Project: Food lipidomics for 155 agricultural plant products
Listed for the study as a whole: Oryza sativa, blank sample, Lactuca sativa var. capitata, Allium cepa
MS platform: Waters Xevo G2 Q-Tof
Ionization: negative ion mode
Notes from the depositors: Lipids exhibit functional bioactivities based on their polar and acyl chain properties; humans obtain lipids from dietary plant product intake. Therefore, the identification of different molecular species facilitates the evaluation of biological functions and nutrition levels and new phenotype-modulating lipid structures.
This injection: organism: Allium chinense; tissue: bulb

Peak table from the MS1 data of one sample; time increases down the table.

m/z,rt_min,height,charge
178.976,14.06,3.2e2,-
142.883,14.06,2.1e2,-
339.911,14.06,1.8e2,-
195.810,14.07,4.2e2,-
261.884,14.07,4.0e2,-
121.041,14.07,2.3e2,-
106.042,14.07,2.3e2,-
168.904,14.07,2.1e2,-
102.948,14.07,2.6e2,-
144.880,14.08,3.8e2,-
162.837,14.09,3.0e2,-
255.820,14.09,2.8e2,-
182.837,14.10,2.0e2,-
141.866,14.10,6.4e2,-
160.843,14.11,3.8e2,-
187.860,14.12,3.7e2,-
182.921,14.12,3.5e2,-
107.027,14.13,3.2e2,-
146.937,14.13,2.9e2,-
136.049,14.13,2.3e2,-
221.840,14.13,6.4e2,-
318.719,14.13,2.1e2,-
257.823,14.14,2.6e2,-
144.883,14.14,2.4e2,-
206.971,14.14,3.8e2,-
261.893,14.14,2.0e2,-
142.883,14.14,1.9e2,-
141.868,14.15,5.6e2,-
320.719,14.15,4.4e2,-
100.935,14.16,2.4e2,-
109.043,14.17,4.7e2,-
134.863,14.17,4.0e2,-
324.718,14.17,3.8e2,-
187.861,14.17,2.9e2,-
121.045,14.17,2.0e2,-
178.977,14.17,3.6e2,-
123.058,14.17,2.4e2,-
145.043,14.17,2.1e2,-
255.825,14.18,4.6e2,-
142.879,14.18,4.1e2,-
199.808,14.18,3.0e2,-
148.053,14.18,2.9e2,-
174.957,14.18,2.5e2,-
295.045,14.18,2.0e2,-
220.849,14.19,3.2e2,-
180.923,14.19,3.0e2,-
127.869,14.19,5.5e2,-
162.841,14.19,3.5e2,-
160.843,14.19,3.2e2,-
206.969,14.19,2.5e2,-
257.827,14.19,1.8e2,-
184.952,14.20,1.9e2,-
278.736,14.20,2.7e2,-
260.931,14.20,1.9e2,-
195.811,14.21,5.5e2,-
162.837,14.21,5.0e2,-
123.055,14.21,3.0e2,-
263.889,14.21,2.5e2,-
110.038,14.21,2.3e2,-
221.842,14.22,5.8e2,-
178.974,14.22,2.9e2,-
125.874,14.22,2.0e2,-
320.718,14.23,5.0e2,-
130.968,14.23,2.0e2,-
134.866,14.23,4.7e2,-
106.041,14.24,2.3e2,-
195.815,14.24,3.5e2,-
255.829,14.24,3.4e2,-
142.883,14.24,2.8e2,-
199.800,14.25,6.5e2,-
257.824,14.25,4.9e2,-
141.869,14.25,4.0e2,-
276.739,14.25,2.8e2,-
318.725,14.25,2.6e2,-
206.972,14.25,2.2e2,-
303.937,14.25,2.1e2,-
261.896,14.27,3.5e2,-
141.864,14.27,6.0e2,-
162.843,14.27,2.0e2,-
295.046,14.28,4.1e2,-
324.711,14.28,2.4e2,-
322.719,14.28,5.0e2,-
189.861,14.28,3.0e2,-
339.917,14.29,1.8e2,-
195.811,14.29,6.4e2,-
255.820,14.30,3.8e2,-
299.865,14.30,1.9e2,-
130.040,14.30,1.8e2,-
256.959,14.30,2.2e2,-
303.942,14.31,3.0e2,-
106.042,14.31,3.0e2,-
144.059,14.31,2.3e2,-
162.986,14.31,2.0e2,-
288.754,14.31,3.3e2,-
182.920,14.32,4.6e2,-
180.921,14.32,3.1e2,-
142.879,14.33,6.3e2,-
134.869,14.33,5.2e2,-
322.720,14.34,3.3e2,-
199.809,14.34,2.5e2,-
